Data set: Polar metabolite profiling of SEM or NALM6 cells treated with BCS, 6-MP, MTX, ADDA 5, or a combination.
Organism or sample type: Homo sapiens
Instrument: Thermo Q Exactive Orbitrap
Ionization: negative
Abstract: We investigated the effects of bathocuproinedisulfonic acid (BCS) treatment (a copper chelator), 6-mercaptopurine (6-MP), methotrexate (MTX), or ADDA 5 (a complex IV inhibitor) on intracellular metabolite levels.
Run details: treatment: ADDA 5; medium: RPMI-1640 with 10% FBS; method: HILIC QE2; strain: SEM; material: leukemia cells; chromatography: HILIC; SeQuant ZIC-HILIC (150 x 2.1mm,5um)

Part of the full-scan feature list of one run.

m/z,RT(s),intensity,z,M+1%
353.073,437,2.1e5,-,-
381.049,437,2.1e5,-,-
523.132,437,2.1e5,-,-
284.268,437,2.0e5,-,-
356.110,437,2.0e5,-,-
179.047,437,2.0e5,-,-
91.249,437,1.9e5,-,-
125.037,437,1.9e5,-,-
389.053,437,1.9e5,-,-
244.007,437,1.9e5,-,-
168.985,437,1.9e5,-,-
127.041,437,1.9e5,-,-
333.046,438,9.2e5,1,15
378.988,438,7.0e5,1,15
359.110,438,3.5e5,-,-
283.093,438,3.4e5,-,-
571.015,438,3.1e5,-,-
465.100,438,2.9e5,-,-
393.049,438,2.5e5,-,-
447.059,438,2.4e5,-,-
341.099,438,2.1e5,-,-
436.046,438,2.1e5,-,-
423.998,438,2.0e5,-,-
304.067,439,3.1e6,1,12
230.011,439,2.8e6,1,11
89.024,439,2.6e6,-,-
87.009,439,1.9e6,-,-
518.963,439,1.5e6,1,26
241.021,439,1.3e6,-,-
142.016,439,1.3e6,-,-
275.021,439,1.2e6,1,8
83.014,439,1.0e6,-,-
247.046,439,1.0e6,1,11
140.000,439,9.7e5,-,-
493.064,439,9.3e5,1,17
273.073,439,9.3e5,1,12
307.067,439,7.9e5,1,10
150.003,439,7.4e5,-,-
593.959,439,7.0e5,1,24
117.021,439,6.6e5,-,-
439.045,439,5.8e5,1,18
303.083,439,5.4e5,-,-
174.042,439,5.3e5,-,-
133.015,439,5.0e5,-,-
199.026,439,4.9e5,-,-
197.031,439,4.8e5,-,-
157.026,439,4.2e5,-,-
245.030,439,4.2e5,-,-
263.041,439,4.0e5,-,-
116.037,439,3.8e5,-,-
215.068,439,3.8e5,-,-
159.031,439,3.7e5,-,-
413.084,439,3.7e5,-,-
377.053,439,3.7e5,-,-
73.029,439,3.7e5,-,-
319.067,439,3.5e5,-,-
381.970,439,3.4e5,-,-
126.021,439,3.4e5,-,-
288.975,439,3.1e5,-,-
280.069,439,2.9e5,-,-
301.068,439,2.9e5,-,-
492.067,439,2.8e5,-,-
319.048,439,2.7e5,-,-
98.025,439,2.7e5,-,-
74.025,439,2.6e5,-,-
257.030,439,2.6e5,-,-
188.021,439,2.4e5,-,-
199.073,439,2.4e5,-,-
373.022,439,2.4e5,-,-
112.042,439,2.4e5,-,-
72.993,439,2.3e5,-,-
429.079,439,2.3e5,-,-
152.084,439,2.2e5,-,-
380.055,439,2.2e5,-,-
513.045,439,2.2e5,-,-
417.048,439,2.1e5,-,-
300.072,439,2.1e5,-,-
115.041,439,1.9e5,-,-
237.062,439,1.9e5,-,-
136.042,440,5.0e5,-,-
88.004,440,3.8e5,-,-
161.010,442,1.4e6,-,-
198.991,443,1.1e6,-,-
255.062,443,9.1e5,-,-
152.997,443,7.8e5,-,-
361.022,443,7.6e5,1,13
303.036,443,7.5e5,-,-
273.061,443,5.7e5,1,21
103.004,443,5.6e5,-,-
275.980,443,5.2e5,-,-
213.982,443,4.0e5,-,-
171.042,443,3.8e5,-,-
485.079,443,3.5e5,-,-
140.037,443,3.2e5,-,-
317.052,443,3.1e5,-,-
181.063,443,2.8e5,-,-
131.000,443,2.3e5,-,-
104.036,443,2.3e5,-,-
353.008,443,2.1e5,-,-
504.080,443,2.0e5,-,-
123.010,443,2.0e5,-,-
315.017,444,2.5e5,-,-
289.029,444,3.4e6,1,13
333.019,444,3.1e6,1,16
99.009,444,3.0e6,-,-
147.031,444,2.8e6,-,-
275.997,444,2.0e6,-,-
278.013,444,2.0e6,1,15
265.056,444,1.7e6,-,-
322.003,444,1.6e6,-,-
181.992,444,1.5e6,-,-
190.037,444,9.3e5,-,-
298.003,444,8.2e5,1,13
162.042,444,6.8e5,-,-
201.052,444,5.0e5,-,-
201.089,444,4.7e5,-,-
385.051,444,4.4e5,-,-
319.987,444,4.3e5,-,-
406.992,444,4.2e5,1,19
124.042,444,3.4e5,-,-
465.070,444,3.0e5,-,-
154.982,444,2.7e5,-,-
244.025,444,2.5e5,-,-
113.997,444,2.4e5,-,-
158.047,444,2.3e5,-,-
245.999,444,2.2e5,-,-
85.029,446,3.0e6,1,6
138.987,446,7.1e5,-,-
242.028,447,1.5e6,1,17
228.997,447,1.9e6,1,17
138.003,447,1.8e6,-,-
245.039,447,1.3e6,-,-
336.020,447,6.0e5,-,-
121.031,447,4.3e5,-,-
219.051,447,3.1e5,-,-
277.000,447,2.6e5,-,-
281.028,447,2.6e5,-,-
381.040,447,2.4e5,-,-
514.030,447,2.3e5,-,-
242.176,447,2.2e5,-,-
323.006,447,2.1e5,-,-
425.003,447,1.9e5,-,-
405.029,449,6.0e5,-,-
343.029,449,2.1e5,-,-
397.041,449,2.0e6,-,-
389.073,449,4.3e5,1,22
245.078,449,2.3e5,-,-
229.987,452,9.4e5,-,-
426.937,452,4.7e5,-,-
350.975,452,4.1e5,-,-
276.016,452,3.4e5,-,-
398.045,452,3.2e5,-,-
587.996,452,2.1e5,-,-
273.976,452,2.1e5,-,-
332.062,453,2.2e5,-,-
304.036,453,2.3e6,-,-
461.074,453,2.1e6,1,18
153.020,453,1.2e6,-,-
212.076,453,1.1e6,-,-
460.078,453,5.7e5,-,-
125.026,453,5.4e5,-,-
215.020,453,5.1e5,-,-
105.017,453,4.5e5,-,-
186.087,453,3.9e5,-,-
122.026,453,3.0e5,-,-
213.982,453,2.9e5,-,-
189.091,453,2.6e5,-,-
320.992,453,2.0e5,-,-
407.047,453,2.0e5,-,-
116.037,453,2.0e5,-,-
130.089,453,1.9e5,-,-
138.003,455,2.2e6,1,4
87.009,455,1.6e6,-,-
243.051,455,1.1e6,1,13
107.024,455,5.7e5,-,-
152.036,455,5.3e5,-,-
105.023,455,4.2e5,-,-
487.094,455,3.7e5,-,-
143.036,455,2.8e5,-,-
104.991,455,2.4e5,-,-
181.071,455,2.4e5,-,-
428.077,455,2.3e5,-,-
297.046,455,2.3e5,-,-
174.013,455,2.0e5,-,-
335.017,456,3.5e6,-,-
375.074,456,2.8e6,1,16
293.051,456,1.3e6,1,14
255.233,456,9.9e5,1,18
80.965,456,8.5e5,-,-
374.078,456,7.3e5,-,-
151.052,456,4.5e5,-,-
248.078,456,3.8e5,-,-
137.037,456,3.7e5,-,-
453.089,456,3.6e5,-,-
301.068,456,3.3e5,-,-
221.036,456,3.1e5,-,-
139.053,456,2.9e5,-,-
187.073,456,2.8e5,-,-
115.078,456,2.7e5,-,-
531.116,458,4.1e5,-,-
